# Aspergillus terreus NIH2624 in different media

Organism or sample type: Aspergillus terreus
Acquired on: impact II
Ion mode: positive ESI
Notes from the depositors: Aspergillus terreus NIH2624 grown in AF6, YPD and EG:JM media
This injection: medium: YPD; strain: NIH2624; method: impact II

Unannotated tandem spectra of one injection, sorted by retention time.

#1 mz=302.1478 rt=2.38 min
strong (>30%): 144.0966 188.0661 195.0873
medium (5-30%): 146.0546 158.0904 159.0865 169.0711 170.0554 189.0696 196.0918 219.1087 241.0937 259.1414 285.1206

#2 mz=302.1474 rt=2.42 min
strong (>30%): 144.0961 188.0656 195.0870
medium (5-30%): 144.0603 144.0745 146.0545 158.0912 159.0861 169.0708 170.0548 196.0915 207.0864 241.0944 285.1206

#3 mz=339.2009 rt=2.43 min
strong (>30%): 128.1008 146.0901 156.0714 178.0813 180.0969 181.0925 192.0969 199.1761 206.0770 224.0877 225.1195 249.1564 291.1674 324.1786

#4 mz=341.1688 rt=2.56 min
strong (>30%): 178.0813 206.0768
medium (5-30%): 150.0860 160.0709 179.0846 180.0968 196.0921 207.0796 217.1294 224.0877 267.1674 323.1584
weak (<5%): 167.1130 199.1756

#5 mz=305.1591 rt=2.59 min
strong (>30%): 112.0811 158.0875 242.1254 259.1517 262.1522 288.1322 305.1591
medium (5-30%): 120.0755 146.0765 161.1016 166.0812 199.1189 216.1452 246.1084

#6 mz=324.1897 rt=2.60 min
strong (>30%): 161.1021 169.1285 306.1793
medium (5-30%): 162.1063 179.1133 183.1442 260.1729 307.1814
weak (<5%): 116.0648 163.1172 183.1078 197.1239 207.1085 277.1519

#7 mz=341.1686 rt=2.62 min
strong (>30%): 178.0814 206.0770
medium (5-30%): 150.0859 177.0976 179.0845 180.0972 196.0922 197.1240 207.0802 224.0883 323.1580
weak (<5%): 167.1133 267.1676 338.2045

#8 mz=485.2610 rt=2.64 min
strong (>30%): 197.1239 243.1304
medium (5-30%): 132.0961 198.1271 225.1194 244.1337 245.1824

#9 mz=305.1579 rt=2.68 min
strong (>30%): 112.0702 144.0751 162.0860 208.0924
medium (5-30%): 120.0755 134.0906 146.0908 159.0866 163.0896 242.1253 259.1442 262.1521 288.1316 305.1581

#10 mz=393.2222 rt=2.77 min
strong (>30%): 114.0855 136.0697 138.0494 166.0445 174.1074 212.1240 216.1190 231.1669 258.1304 273.1779 309.1787
medium (5-30%): 198.1084 227.1715 232.1139

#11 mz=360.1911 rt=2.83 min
strong (>30%): 194.1131 217.1294
medium (5-30%): 116.0649 120.0756 167.0398 181.0555 186.0714 188.0864 197.1244 201.1189 209.0514 213.1190 218.1328 263.1360

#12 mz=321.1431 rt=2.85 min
strong (>30%): 112.0701 159.1083 160.0924 192.0612 216.0247 230.1346 277.1527
medium (5-30%): 120.0751 128.1008 140.0655 161.1014 177.0975 204.1344 244.0575

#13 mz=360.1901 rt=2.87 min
strong (>30%): 217.1294
medium (5-30%): 116.0652 120.0754 186.0713 188.0867 194.1129 201.1186 204.0823 209.0515 213.1195 214.0670 218.1326 257.1466 263.1359

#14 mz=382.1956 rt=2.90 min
strong (>30%): 194.1127 237.1202 283.1270 382.1963
medium (5-30%): 128.0645 170.0758 173.1237 193.1287 221.1243 239.1364 284.1286 336.1894 379.1846 380.2151

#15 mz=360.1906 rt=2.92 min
strong (>30%): 186.0714 217.1294
medium (5-30%): 116.0653 120.0754 162.0711 188.0869 194.1131 201.1191 204.0822 211.1396 214.1032 218.1328 257.1465 263.1361

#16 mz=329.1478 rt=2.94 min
strong (>30%): 136.0700
medium (5-30%): 119.0441 120.0754 137.0733 169.1284
weak (<5%): 146.0547 166.0814 183.1079 183.1444

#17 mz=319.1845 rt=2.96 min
strong (>30%): 158.1123 159.1075 162.0862 165.0494 173.1231 204.1338 208.0929 216.0247 250.1405
medium (5-30%): 136.0699 171.1435 172.1075 190.0447 202.1031

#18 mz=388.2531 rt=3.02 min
strong (>30%): 133.0803 181.1291 194.1132 219.1092 225.0981 226.1024 227.1357 265.1163 325.1534 370.1747 371.1606
medium (5-30%): 144.0970 207.1083 231.1405

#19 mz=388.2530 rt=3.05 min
strong (>30%): 132.0599 144.0965 181.1287 194.1131 219.1089 225.0981 227.1356 232.1147 279.1320 325.1524 329.1490 370.1747 371.1599 385.1390

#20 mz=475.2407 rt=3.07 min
strong (>30%): 184.1032 201.1192 229.1144 229.1511 313.1483 330.1635 419.1920
medium (5-30%): 245.0733 247.1254 250.1158 251.1369 265.1166 283.1268 312.1549

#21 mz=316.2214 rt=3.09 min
strong (>30%): 158.1127 171.1443 208.0925 236.0881 260.0886
medium (5-30%): 159.1085 164.1019 173.1240 180.0976 209.0958 217.1507 235.1043 237.0918 250.1043

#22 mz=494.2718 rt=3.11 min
strong (>30%): 251.1360 279.1314 281.1473 299.1581 317.1690
medium (5-30%): 173.1237 204.0823 252.1392 261.1209 263.1362 282.1506 309.1427 368.1597 410.2284

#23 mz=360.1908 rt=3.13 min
strong (>30%): 156.0757 216.1189 217.1292 229.0936
medium (5-30%): 116.0653 120.0754 157.0788 168.0760 183.0870 201.1193 214.1032 218.1329 263.1359 285.1209

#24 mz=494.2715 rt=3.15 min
strong (>30%): 251.1360 279.1316 281.1472 299.1580 317.1692
medium (5-30%): 173.1231 204.0822 252.1392 261.1209 263.1360 282.1507 300.1609 309.1424 410.2287

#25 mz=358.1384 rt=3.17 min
strong (>30%): 156.0755 214.1034 217.1296 229.0934 263.1366
medium (5-30%): 120.0761 157.0783 168.0757 183.0870 201.1191 216.1189 218.1320 285.1209 329.1479

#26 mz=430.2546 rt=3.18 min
strong (>30%): 269.1470 430.2545
medium (5-30%): 176.0785 193.1287 197.1238 213.1200 251.1366 255.1315 270.1497 289.1628 291.1678 304.1628 343.1646 386.2284

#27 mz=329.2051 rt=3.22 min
strong (>30%): 154.1537 167.0529 216.1190
medium (5-30%): 136.0699 142.0443 152.0658 169.1282 170.1124 194.0646 194.1137 198.1083 217.1229 223.0679 285.1206

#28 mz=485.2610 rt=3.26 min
strong (>30%): 197.1240 243.1304
medium (5-30%): 132.0962 198.1273 225.1195 244.1337

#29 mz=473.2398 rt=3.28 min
strong (>30%): 158.0911 214.0820 231.1091
medium (5-30%): 188.0659 215.0853 229.1507 231.1660 232.1122 233.1457
weak (<5%): 159.0941 168.0757 262.1622

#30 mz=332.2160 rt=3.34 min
strong (>30%): 173.1236
medium (5-30%): 128.1013 171.1443 174.1269 175.1182 205.0565 223.0675
weak (<5%): 136.0698 167.0529 185.1598 224.0708 318.1796

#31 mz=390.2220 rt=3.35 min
strong (>30%): 132.0598 214.0565 229.1510 232.1140 246.1304 355.1847
medium (5-30%): 165.0499 185.1240 196.0932 214.1030 224.0883 231.1302 245.1462 271.1634

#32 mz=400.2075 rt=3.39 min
strong (>30%): 140.0650
medium (5-30%): 112.0700 142.0806 146.0760 158.1122 178.0817 206.0770 213.1192 225.1564 226.1036 228.1188 229.1508 241.1512 244.1145

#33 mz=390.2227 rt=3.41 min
strong (>30%): 132.0599 231.1305 355.1854
medium (5-30%): 159.0712 185.1242 194.0768 194.1126 196.0926 213.1199 214.1037 224.0882 229.1512 232.1146 271.1629

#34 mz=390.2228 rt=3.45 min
strong (>30%): 132.0598 185.1242 229.1508 231.1304 355.1855
medium (5-30%): 194.0770 194.1133 196.0931 197.1243 213.1194 214.1034 224.0882 232.1146 271.1628

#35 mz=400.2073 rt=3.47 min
strong (>30%): 140.0652 144.0959 176.1025 213.1196 241.1508 244.1143 255.0955 397.2082
medium (5-30%): 136.0693 156.0715 158.1126 229.1501 237.1203 251.1367

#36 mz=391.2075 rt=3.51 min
strong (>30%): 132.0598 196.0925 224.0882 229.1508 232.1141 271.1624 355.1853
medium (5-30%): 112.0705 185.1239 212.0704 214.1032 231.1301 251.1360 356.1890

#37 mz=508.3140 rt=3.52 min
strong (>30%): 213.1194 409.2445
medium (5-30%): 169.1288 171.1442 183.1446 197.1242 199.1396 211.1399 214.1226 312.1900 410.2467 508.3148
weak (<5%): 229.1510 310.1739

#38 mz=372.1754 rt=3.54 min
strong (>30%): 132.0961 167.0764 195.0720 197.1242 213.0827 214.1033 243.1304
medium (5-30%): 198.1092 212.1233 227.1356 239.1355 258.1303 323.1944 351.1901

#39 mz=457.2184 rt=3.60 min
strong (>30%): 178.0813
medium (5-30%): 136.0697 174.1071 179.0841 183.1444 229.1509 280.1154 291.1679 295.1261 295.1624 337.1744 338.1776 358.1590 373.1750

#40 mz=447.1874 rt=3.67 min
strong (>30%): 254.1102 357.1542 447.1874
medium (5-30%): 164.0766 226.1149 236.0993 255.1137 300.1171 358.1575 401.1814 419.1926 429.1768
weak (<5%): 288.1312 311.1483

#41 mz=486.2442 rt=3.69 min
strong (>30%): 192.0610 197.1240 220.0565 241.1513 275.1367 305.1473
medium (5-30%): 118.0810 209.1243 219.0727 225.1196 228.0828 231.1665 309.1789 352.1856

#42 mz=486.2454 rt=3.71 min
strong (>30%): 192.0611 197.1242 220.0564 231.1664 241.1512 275.1368 305.1477 352.1856
medium (5-30%): 209.1242 219.0726 225.1196 228.0833 291.1680 309.1790

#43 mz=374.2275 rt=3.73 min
strong (>30%): 197.1240 215.1350 243.0842
medium (5-30%): 129.0599 170.1125 172.0824 198.0622 200.0783 216.1380 230.1348 239.1357 244.0869 258.1300 327.1896

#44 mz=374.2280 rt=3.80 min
strong (>30%): 136.0705 170.1123 197.1242 200.0869 212.1245 214.1031 215.1352 230.1348 239.1355 243.0839 258.1302 327.1900
medium (5-30%): 180.0970 202.1029

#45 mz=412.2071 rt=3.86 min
strong (>30%): 178.0815 206.0770 224.0880 235.1405
medium (5-30%): 166.0814 196.0925 199.1395 229.1503 247.1405 249.1208 263.1361 267.1307 291.1678 410.2271

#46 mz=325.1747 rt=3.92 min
strong (>30%): 183.1444 216.1188 261.1563 279.1752
medium (5-30%): 116.0649 120.0750 151.0811 154.1545 169.1283 170.1128 180.0974 217.1663 233.1621 263.1713

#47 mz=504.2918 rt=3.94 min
strong (>30%): 232.1142 420.2490 450.2603 468.2707
medium (5-30%): 214.1033 245.1614 263.1728 277.1886 301.1526 309.1788 323.1947 421.2521 432.2492 469.2740

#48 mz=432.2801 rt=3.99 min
strong (>30%): 133.0804 177.1066 211.1399 257.1464
medium (5-30%): 156.0721 183.1446 207.1089 213.1197 215.1351 225.1201 229.1511 241.1872 263.1368 430.1973

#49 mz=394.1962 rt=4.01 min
strong (>30%): 235.1045 281.1111 394.1968
medium (5-30%): 120.0756 128.1010 164.1019 166.0814 230.1350 251.1360 282.1141 309.1791 348.1907 350.2056 392.2175

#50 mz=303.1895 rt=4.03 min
strong (>30%): 143.1131 144.0966 211.0830
medium (5-30%): 142.1169 145.0995 154.0813 156.0719 159.0864 175.0813 183.0867 191.0772 197.1239 247.1053 283.1057

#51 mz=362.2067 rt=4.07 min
strong (>30%): 169.1285 217.1294 299.1493
medium (5-30%): 116.0651 120.0755 166.0812 170.1318 201.1188 213.1190 221.1243 263.1363 300.1550 359.1945 360.1799

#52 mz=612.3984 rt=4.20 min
strong (>30%): 183.1444 211.1400 342.2373
medium (5-30%): 184.1476 212.1434 245.1826 343.2406
weak (<5%): 213.1196 296.1944 297.1979

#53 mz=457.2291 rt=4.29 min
strong (>30%): 201.1189 229.1144 294.1426
medium (5-30%): 136.0699 166.0815 183.1082 198.0716 229.1509 247.1256 283.1408 295.1453 312.1537 378.2010 454.2191

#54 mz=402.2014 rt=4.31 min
strong (>30%): 166.0816 175.1178 188.0658 193.1291 229.1504 244.0937 246.1293 310.1895 356.1961 384.1908 400.2441
medium (5-30%): 146.0758 311.1729 385.1941

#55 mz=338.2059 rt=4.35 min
strong (>30%): 161.1022 175.1181 320.1951
medium (5-30%): 162.1066 163.1174 176.1229 179.1131 181.1289 183.1445 192.0974 193.1292 274.1890 321.1980
weak (<5%): 275.1917

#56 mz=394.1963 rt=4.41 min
strong (>30%): 281.1108 394.1965
medium (5-30%): 136.0701 191.1131 218.0883 233.1247 235.1404 237.1195 279.1313 282.1134 348.1900 350.2059 392.2171
weak (<5%): 166.0809

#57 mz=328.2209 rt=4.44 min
strong (>30%): 169.1284 170.0761 198.0717
medium (5-30%): 120.0754 124.0703 152.0654 168.0602 170.1317 173.1237 183.1442 197.1242 199.0745 231.1663 279.1783

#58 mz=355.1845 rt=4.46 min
strong (>30%): 178.0816 201.1191 206.0770 239.1353
medium (5-30%): 140.0651 181.1286 196.0925 197.1239 212.1240 215.1350 224.0888 310.2098 337.1739 338.1944

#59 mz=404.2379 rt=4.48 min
strong (>30%): 132.0597 144.0963 146.0757 227.1136 228.0984 245.1251 245.1462 246.1094 246.1292 255.1098 295.1265 343.1637
medium (5-30%): 230.1347 257.1252

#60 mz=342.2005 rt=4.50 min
strong (>30%): 197.1240
medium (5-30%): 129.0601 161.1022 169.1285 175.1180 176.1219 183.1445 185.1600 195.1083 198.1272 231.1667 320.1950 321.1982
weak (<5%): 118.0811

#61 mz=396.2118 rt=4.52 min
strong (>30%): 297.1422 396.2120
medium (5-30%): 120.0755 128.0648 166.0809 180.0971 235.1040 237.1196 251.1359 281.1108 283.1261 298.1454 350.2056 352.2214

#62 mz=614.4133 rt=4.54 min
strong (>30%): 140.0650 183.1444 185.1598 211.1400 213.1555 271.1629 340.1639 342.2368
medium (5-30%): 213.1189 225.1556 231.1662 245.1817 253.1514 341.1682

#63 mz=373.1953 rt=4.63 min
strong (>30%): 214.1033 230.1349
medium (5-30%): 177.0975 179.1130 205.0929 215.1069 216.1189 352.1644
weak (<5%): 194.1130 212.1238 214.1385 231.1384 299.1734 359.1955

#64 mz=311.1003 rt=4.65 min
strong (>30%): 120.0751 231.0879 235.1768 247.0827 249.0987 264.2044 265.0940 275.0791 311.1012
medium (5-30%): 138.0489 156.0963 175.1148 247.1408 309.1786

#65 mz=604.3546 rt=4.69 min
strong (>30%): 133.0802 155.0650 173.0759 177.1073 199.0923 287.1461
medium (5-30%): 175.0914 195.1180 213.1185 239.1453 243.1198 261.1307 305.1571 587.3281

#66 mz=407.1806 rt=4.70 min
strong (>30%): 273.1208 292.1154 361.1743
medium (5-30%): 214.1031 227.1141 241.1149 246.1090 264.1206 274.1238 293.1184 301.1160 343.1630 362.1773 389.1699

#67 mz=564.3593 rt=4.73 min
strong (>30%): 133.0802 177.1072 293.1579
medium (5-30%): 213.1194 221.1336 229.1512 252.1320 263.1369 279.1407 295.1623 306.0950 392.2276 516.2457 562.2826

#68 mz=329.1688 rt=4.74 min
strong (>30%): 222.1084 250.1042 274.1049
medium (5-30%): 166.0448 170.0762 178.1178 194.1131 198.0714 223.1117 224.1240 249.1202 251.1075 264.1204 292.1155

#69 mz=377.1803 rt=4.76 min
strong (>30%): 183.1445 214.1033 216.1189
medium (5-30%): 120.0754 166.0815 194.1132 210.1068 212.1241 215.1071 217.1256 230.1340 309.1776 331.1747 355.1828

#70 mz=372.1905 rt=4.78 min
strong (>30%): 161.1022 209.1034 214.1032 354.1800
medium (5-30%): 162.1064 179.1130 183.1449 210.1074 216.1189 280.1780 308.1736 309.1782 326.1841 355.1828

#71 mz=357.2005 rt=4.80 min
strong (>30%): 180.0972 194.1131
medium (5-30%): 178.0816 181.1002 195.1162 195.1447 197.1238 201.1187 206.0774 209.1603 222.1088 241.1512 257.1830 354.2381

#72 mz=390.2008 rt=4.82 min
strong (>30%): 120.0752 159.1076 163.0452 186.1078 215.1348 225.1194 233.1244 235.1040 241.1873 273.1211 297.1323 343.1387 344.1951 390.2008

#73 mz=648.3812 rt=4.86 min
strong (>30%): 133.0805 156.0720 177.1075 182.0764 213.1194 229.1507 245.1819 263.1365 275.1363 279.1321 376.2226 645.2853 646.2762 646.3058

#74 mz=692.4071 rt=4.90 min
strong (>30%): 133.0803 155.0649 177.1071 199.0919 287.1460
medium (5-30%): 173.0761 175.0916 217.1028 239.1451 243.1196 261.1301 305.1567 331.1732 675.3821

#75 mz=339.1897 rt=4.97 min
strong (>30%): 161.1024 194.1131 207.1086 231.1820 275.1731 277.1884 293.1834 321.1792 339.1900
medium (5-30%): 163.1178 209.1241 247.1775 257.1622 263.1720

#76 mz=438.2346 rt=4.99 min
strong (>30%): 183.1444 211.1402 245.1463 246.1303 279.1427 280.1156 436.2446
medium (5-30%): 194.1134 229.1513 233.1360 252.1306 281.1186 290.1114 304.1635

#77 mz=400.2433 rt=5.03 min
strong (>30%): 195.1447 239.1355 241.1512
medium (5-30%): 169.1282 192.0977 194.1131 196.1479 204.1187 237.1199 242.1542 243.0958 245.1464 256.1052 357.1908

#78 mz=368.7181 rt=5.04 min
strong (>30%): 140.0651 225.1559 229.1512 239.1356 274.1050
medium (5-30%): 141.0682 172.1282 213.1555 240.1384 253.1517 255.1674 309.1578 324.2265 355.1639

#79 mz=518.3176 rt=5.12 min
strong (>30%): 133.0801 177.1073 195.1181 199.0919 239.1453 243.1208 283.1728 287.1465 327.1992 331.1732 371.2267 501.2911 515.2523 516.2422

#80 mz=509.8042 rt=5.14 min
strong (>30%): 231.1665 263.1366 276.1418 507.2818
medium (5-30%): 177.1071 229.1510 232.1699 258.1309 353.2053 418.2332 506.2487 507.2523 508.2375 508.2688

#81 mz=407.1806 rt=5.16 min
strong (>30%): 214.1033 297.1407
medium (5-30%): 163.0447 194.1129 218.0885 222.1090 230.1317 245.1461 248.1371 251.1360 259.1775 263.1364 364.2215 404.2528

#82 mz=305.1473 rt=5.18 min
strong (>30%): 112.0700 140.0650 146.0911 192.0975
medium (5-30%): 113.0730 120.0756 142.0444 147.0936 153.0971 155.1125 158.0759 169.1283 197.1241 213.1198

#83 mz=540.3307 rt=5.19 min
strong (>30%): 133.0800 177.1072 195.1180 233.1459 239.1456 243.1196 283.1728 287.1463 327.1991 331.1734 371.2265 413.2024 523.3044 537.2932

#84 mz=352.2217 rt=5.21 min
strong (>30%): 154.1538 175.1180 197.1242 210.0723 289.1899 334.2108
medium (5-30%): 166.0810 179.1137 193.1292 194.1133 243.1665 245.1977 257.1828 335.1957

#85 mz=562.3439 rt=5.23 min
strong (>30%): 133.0800 177.1073 195.1183 221.1342 239.1452 243.1192 283.1726 287.1465 327.1994 331.1734 371.2264 375.2003 415.2534 545.3177

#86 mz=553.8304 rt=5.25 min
strong (>30%): 133.0802 177.1075 213.1192 229.1508 239.1440 263.1367 283.1725 287.1461 550.2833 551.2777 551.3065 552.2438 552.2668 552.3041

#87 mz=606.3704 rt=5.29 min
strong (>30%): 133.0803 177.1073 195.1183 221.1343 239.1454 243.1197 283.1728 287.1464 327.1997 331.1737 371.2266 375.2004 415.2534 589.3444

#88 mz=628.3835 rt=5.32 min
strong (>30%): 133.0802 177.1072 195.1181 221.1344 239.1454 243.1195 283.1728 287.1461 327.1993 331.1735 371.2263 375.2006 611.3570
medium (5-30%): 415.2533

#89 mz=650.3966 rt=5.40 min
strong (>30%): 133.0802 177.1073 195.1182 221.1343 239.1454 243.1195 283.1725 287.1467 327.1999 331.1736 371.2261 375.2006 415.2535
medium (5-30%): 419.2276

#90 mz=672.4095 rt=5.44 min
strong (>30%): 133.0801 177.1072 221.1343 239.1452 283.1727 287.1459 327.1995 331.1732 371.2262 375.2002 415.2535
medium (5-30%): 195.1180 243.1195 419.2271

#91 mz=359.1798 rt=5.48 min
strong (>30%): 154.0808 168.0969 182.0762 186.0866 196.0924 211.1402 214.1032
medium (5-30%): 128.0286 154.1535 168.0604 180.0973 204.0985 250.1038 281.1472
